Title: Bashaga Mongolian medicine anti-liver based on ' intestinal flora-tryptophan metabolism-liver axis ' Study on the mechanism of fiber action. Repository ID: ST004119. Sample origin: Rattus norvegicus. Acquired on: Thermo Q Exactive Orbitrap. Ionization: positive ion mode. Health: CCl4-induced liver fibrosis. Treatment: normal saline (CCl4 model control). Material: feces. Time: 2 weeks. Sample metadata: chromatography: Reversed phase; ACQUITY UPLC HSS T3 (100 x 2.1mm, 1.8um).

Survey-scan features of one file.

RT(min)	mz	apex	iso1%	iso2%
2.23	202.9513	2.4e5	-	-
2.23	372.1865	2.0e5	-	-
2.23	156.9663	1.8e5	-	-
2.23	149.9612	1.8e5	-	-
2.23	324.2172	1.6e5	-	-
2.23	174.9536	1.5e5	-	-
2.23	211.1195	1.5e5	-	-
2.23	193.9303	1.4e5	-	-
2.23	283.1491	1.2e5	-	-
2.23	252.1807	1.2e5	-	-
2.23	113.9598	1.2e5	-	-
2.23	141.9835	1.1e5	-	-
2.27	155.9748	1.5e6	-	-
2.27	128.1073	8.4e5	-	-
2.27	231.0978	3.5e5	-	-
2.27	177.9563	1.3e5	-	-
2.27	178.9601	1.3e5	-	-
2.27	185.9486	1.2e5	-	-
2.27	199.9881	1.1e5	-	-
2.34	118.1231	3.0e5	-	-
2.37	134.0603	1.5e6	-	-
2.37	231.1342	1.3e6	-	-
2.37	238.1552	1.2e6	-	-
2.37	123.0557	1.2e6	-	-
2.37	226.1188	1.1e6	-	-
2.37	176.1284	1.1e6	-	-
2.37	220.1005	8.1e5	-	-
2.37	223.1080	7.4e5	-	-
2.37	393.2864	7.2e5	-	-
2.37	218.1027	6.5e5	-	-
2.37	280.1755	5.1e5	-	-
2.37	200.1284	5.0e5	-	-
2.37	234.9900	4.9e5	-	-
2.37	183.9891	4.6e5	-	-
2.37	122.0605	3.8e5	-	-
2.37	224.1396	3.6e5	-	-
2.37	216.1710	3.6e5	-	-
2.40	301.1510	1.9e6	-	-
2.40	299.1604	1.9e6	-	-
2.40	200.1033	1.8e6	-	-
2.40	143.1182	1.8e6	-	-
2.40	217.1186	1.7e6	-	-
2.40	270.0976	1.7e6	-	-
2.40	187.1080	1.7e6	-	-
2.40	215.1030	1.7e6	-	-
2.40	130.0502	1.6e6	-	-
2.40	146.1178	1.6e6	-	-
2.40	144.1022	1.5e6	-	-
2.40	251.1393	1.4e6	-	-
2.40	260.1244	1.4e6	-	-
2.40	289.1397	1.4e6	-	-
2.40	274.0925	1.3e6	-	-
2.40	245.1861	1.3e6	-	-
2.40	213.1237	1.3e6	-	-
2.40	291.1553	1.3e6	-	-
2.40	138.0432	1.2e6	-	-
2.40	227.1029	1.2e6	-	-
2.40	304.1395	1.2e6	-	-
2.40	248.1495	1.2e6	-	-
2.40	296.0992	1.2e6	-	-
2.40	243.1343	1.2e6	-	-
2.40	230.1389	1.1e6	-	-
2.40	283.1292	1.1e6	-	-
2.40	246.0974	1.1e6	-	-
2.40	168.0658	1.1e6	-	-
2.40	248.1245	1.1e6	-	-
2.40	303.1191	9.8e5	-	-
2.40	126.0554	9.4e5	-	-
2.40	181.0974	9.2e5	-	-
2.40	211.1081	8.5e5	-	-
2.40	252.1710	8.3e5	-	-
2.40	232.1546	8.3e5	-	-
2.40	238.0711	8.3e5	-	-
2.40	174.0765	8.0e5	-	-
2.40	114.0555	8.0e5	-	-
2.40	291.1378	7.9e5	27	-
2.40	244.1295	7.5e5	-	-
2.40	224.0921	7.4e5	-	-
2.40	226.0713	7.4e5	-	-
2.40	171.1131	7.3e5	-	-
2.40	242.1026	7.3e5	-	-
2.40	275.1603	7.3e5	-	-
2.40	304.1506	7.1e5	-	-
2.40	245.1136	7.0e5	-	-
2.40	162.0764	7.0e5	-	-
2.40	315.1552	6.8e5	-	-
2.40	266.0886	6.7e5	-	-
2.40	266.1502	6.6e5	-	-
2.40	202.1188	6.4e5	-	-
2.40	331.1611	6.2e5	-	-
2.40	273.1270	6.0e5	-	-
2.40	375.1903	6.0e5	-	-
2.40	174.1129	6.0e5	-	-
2.40	254.1140	5.9e5	-	-
2.40	302.1350	5.8e5	-	-
2.40	197.0927	5.4e5	-	-
2.40	278.1138	5.3e5	-	-
2.40	234.0984	5.1e5	-	-
2.40	124.0761	4.9e5	-	-
2.40	269.1610	4.7e5	-	-
